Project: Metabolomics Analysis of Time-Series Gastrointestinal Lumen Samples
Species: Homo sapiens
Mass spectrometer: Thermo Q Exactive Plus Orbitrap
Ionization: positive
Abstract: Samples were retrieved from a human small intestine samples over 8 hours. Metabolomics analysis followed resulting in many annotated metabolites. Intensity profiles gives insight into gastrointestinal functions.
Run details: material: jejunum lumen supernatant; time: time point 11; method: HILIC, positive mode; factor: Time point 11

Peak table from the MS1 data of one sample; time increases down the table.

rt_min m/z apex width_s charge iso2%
5.36 529.2955 1.0e6 3 1 -
5.36 379.2965 8.9e5 4 - -
5.36 114.0916 7.7e5 8 - -
5.36 433.3432 5.6e5 2 - -
5.37 162.1128 1.0e6 4 - -
5.37 103.8148 7.6e5 3 - -
5.37 104.4008 6.9e5 4 - -
5.37 214.1491 6.1e5 4 - -
5.37 112.0871 6.1e5 3 - -
5.38 84.0810 1.4e6 18 - -
5.38 208.1338 6.2e5 7 - -
5.39 88.0759 3.1e6 8 - -
5.40 531.3476 1.5e6 3 1 -
5.40 514.3210 2.5e6 3 1 -
5.40 478.2997 1.4e6 3 - -
5.40 496.3103 1.1e6 3 1 -
5.40 479.3032 7.5e5 3 - -
5.40 186.0766 6.9e5 8 - -
5.41 288.1925 2.5e6 3 1 -
5.43 400.2704 6.1e5 4 - -
5.43 481.3285 1.6e6 3 1 -
5.43 74.0966 1.5e6 13 - -
5.43 692.4498 1.4e6 4 1 -
5.43 152.1074 1.1e6 3 - -
5.43 313.2745 7.3e5 2 1 -
5.43 253.0939 6.4e5 3 - -
5.43 464.3021 6.3e5 3 1 -
5.43 233.1503 6.1e5 4 - -
5.43 702.4093 5.9e5 3 1 -
5.43 507.2437 5.1e5 2 - -
5.43 197.1290 4.3e5 5 1 -
5.44 568.3414 1.2e6 3 1 -
5.44 265.1166 1.0e6 3 - -
5.44 525.3551 9.2e5 2 1 -
5.45 395.2916 2.9e6 3 1 -
5.45 402.2862 2.2e6 2 1 -
5.45 488.3382 8.7e5 3 1 -
5.45 414.1788 5.5e5 5 - -
5.45 301.1880 5.5e5 4 - -
5.45 523.3759 5.0e5 2 - -
